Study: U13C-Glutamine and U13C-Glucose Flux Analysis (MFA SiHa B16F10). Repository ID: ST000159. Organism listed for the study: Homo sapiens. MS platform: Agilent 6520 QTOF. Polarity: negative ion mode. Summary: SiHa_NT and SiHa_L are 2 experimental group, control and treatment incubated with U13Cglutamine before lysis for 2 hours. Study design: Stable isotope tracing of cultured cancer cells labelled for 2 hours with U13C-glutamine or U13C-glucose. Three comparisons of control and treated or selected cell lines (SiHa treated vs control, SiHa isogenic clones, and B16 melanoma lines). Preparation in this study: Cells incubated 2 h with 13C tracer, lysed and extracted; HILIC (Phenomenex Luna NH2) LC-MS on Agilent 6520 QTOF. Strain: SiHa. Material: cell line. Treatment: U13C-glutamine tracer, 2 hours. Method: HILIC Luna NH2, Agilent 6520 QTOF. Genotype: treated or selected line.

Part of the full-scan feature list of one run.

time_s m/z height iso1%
979 176.938 1.7e3 -
979 784.151 1.6e3 -
979 227.207 1.1e3 -
979 150.040 1.1e3 -
979 241.151 9.5e2 -
980 463.040 2.6e3 -
980 141.021 2.5e3 -
980 138.991 1.6e3 -
980 270.887 1.5e3 -
980 254.968 1.5e3 -
980 469.047 1.5e3 -
980 485.022 1.5e3 -
980 150.940 1.3e3 -
980 607.382 1.1e3 -
980 589.036 1.1e3 -
981 258.928 3.0e3 -
981 235.998 2.1e3 -
981 624.988 2.1e3 25
981 177.043 1.5e3 -
981 243.028 1.3e3 -
981 535.039 1.2e3 -
981 231.035 1.1e3 -
981 453.023 1.0e3 -
982 304.061 1.9e3 -
982 171.070 1.7e3 -
982 237.997 1.5e3 -
982 275.109 1.2e3 -
982 430.100 1.2e3 -
982 447.280 1.1e3 -
983 240.006 2.6e3 -
983 588.037 2.6e3 -
983 313.977 1.4e3 -
983 448.068 1.1e3 -
983 132.033 1.1e3 -
984 318.984 3.1e3 -
984 229.014 2.4e3 -
984 522.047 2.3e3 -
984 310.905 2.2e3 -
984 261.044 2.0e3 -
984 238.996 2.0e3 -
984 146.047 1.9e3 -
984 352.865 1.6e3 -
984 316.971 1.6e3 -
984 192.907 1.5e3 -
984 664.120 1.5e3 -
984 233.049 1.3e3 -
984 218.979 9.4e2 -
985 138.944 2.3e3 -
985 273.041 2.1e3 -
985 254.972 1.7e3 -
985 384.985 1.5e3 -
985 317.980 1.4e3 -
985 300.048 1.4e3 -
985 685.002 1.2e3 -
985 370.877 1.1e3 -
985 726.027 1.1e3 -
985 748.007 9.5e2 -
986 352.858 1.8e3 -
986 353.055 1.6e3 -
986 171.009 1.5e3 -
986 545.031 1.3e3 -
987 523.048 2.9e3 28
987 115.004 2.8e3 -
987 198.957 2.3e3 -
987 272.095 2.3e3 -
987 231.028 1.4e3 -
987 338.897 1.2e3 -
987 192.957 9.7e2 -
987 463.278 9.3e2 -
988 305.047 1.5e3 -
989 265.148 3.3e3 -
989 290.871 3.0e3 -
989 254.907 2.7e3 -
989 236.913 1.9e3 -
989 356.990 1.5e3 -
989 336.997 1.5e3 -
989 308.883 1.3e3 -
989 120.037 1.3e3 -
989 229.011 1.2e3 -
990 216.913 3.0e3 -
990 176.933 1.9e3 -
990 426.885 1.1e3 -
991 96.964 3.2e3 -
991 350.844 2.3e3 -
991 287.953 2.0e3 -
991 529.046 1.8e3 -
991 285.100 1.3e3 -
991 276.875 1.2e3 -
991 238.900 1.0e3 -
991 374.859 9.9e2 -
992 366.928 2.6e3 30
992 348.906 2.2e3 -
992 188.961 2.2e3 -
992 270.935 2.0e3 -
992 390.829 1.3e3 -
992 212.914 1.0e3 -
992 260.876 9.6e2 -
993 141.017 3.0e3 -
993 266.940 2.7e3 -
993 354.047 2.3e3 29
993 314.893 1.3e3 -
993 326.910 1.2e3 -
993 305.054 1.2e3 -
993 290.941 1.1e3 -
994 289.036 2.9e3 -
994 275.099 2.1e3 -
994 352.855 1.9e3 36
994 401.012 9.9e2 -
995 382.102 2.5e3 -
995 335.899 1.5e3 -
995 308.879 1.3e3 -
995 386.117 1.3e3 -
995 436.970 1.2e3 -
996 275.095 2.1e3 -
996 386.112 1.4e3 -
997 322.045 1.5e3 -
997 150.032 1.4e3 -
997 88.989 1.2e3 -
998 396.864 2.1e3 -
998 122.028 1.8e3 -
998 145.016 1.0e3 -
998 340.932 9.8e2 -
998 166.020 9.7e2 -
999 254.900 1.3e3 -
999 196.915 1.1e3 -
1000 255.233 1.6e3 -
1000 311.095 1.6e3 -
1000 294.893 1.5e3 -
1001 347.061 2.0e3 24
1001 352.859 1.8e3 -
1001 196.910 1.7e3 -
1001 134.922 1.6e3 -
1001 236.024 1.4e3 -
1002 310.900 3.2e3 -
1002 200.988 3.0e3 -
1002 325.030 9.8e2 -
1003 364.891 1.0e3 -
1004 370.867 1.5e3 -
1004 216.920 1.1e3 -
1004 195.038 1.0e3 -
1004 137.938 1.0e3 -
1005 174.058 1.9e3 -
1005 368.037 1.5e3 -
1005 212.915 1.2e3 -
1005 324.039 9.8e2 -
1006 176.929 2.5e3 -
1006 188.938 1.8e3 -
1006 405.158 1.2e3 -
1006 285.045 9.8e2 -
1007 98.955 2.2e3 -
1007 193.058 1.1e3 -
1007 235.181 9.9e2 -
1008 156.989 1.4e3 -
1008 475.303 1.3e3 -
1008 345.017 1.1e3 -
1008 461.288 1.0e3 -
1009 212.910 1.7e3 -
1009 196.994 1.4e3 -
1009 285.049 1.4e3 -
1009 325.022 1.3e3 -
1010 204.913 2.8e3 -
1010 134.972 2.0e3 -
1010 285.099 1.3e3 -
1010 239.873 1.0e3 -
1010 489.286 9.5e2 -
1011 289.057 1.2e3 -
1011 335.905 1.0e3 -
1012 271.099 1.6e3 -
1012 155.061 1.0e3 -
1013 233.925 3.3e3 -
1013 150.941 1.6e3 -
1013 254.900 1.5e3 -
1013 601.321 1.3e3 -
1013 473.286 1.2e3 50
1013 459.307 1.1e3 -
1014 176.045 2.9e3 -
1014 272.092 2.2e3 -
1014 212.913 1.7e3 -
1014 238.877 1.6e3 -
1014 177.037 1.5e3 -
1015 240.872 2.3e3 -
1015 122.969 2.1e3 -
1015 192.070 1.4e3 -
1015 137.937 1.1e3 -
1015 146.040 1.1e3 -
1016 308.079 2.5e3 -
1016 344.033 1.9e3 -
1016 236.868 1.9e3 -
1016 247.046 1.8e3 -
1017 588.074 1.9e3 -
1017 196.993 1.5e3 -
1017 283.264 1.3e3 -
1017 325.022 1.2e3 -
1017 237.872 1.2e3 -
1017 227.202 1.0e3 -
1017 304.170 9.8e2 -
1018 220.889 2.3e3 -
1018 693.063 1.9e3 -
1018 186.975 1.6e3 -
1018 156.988 1.2e3 -
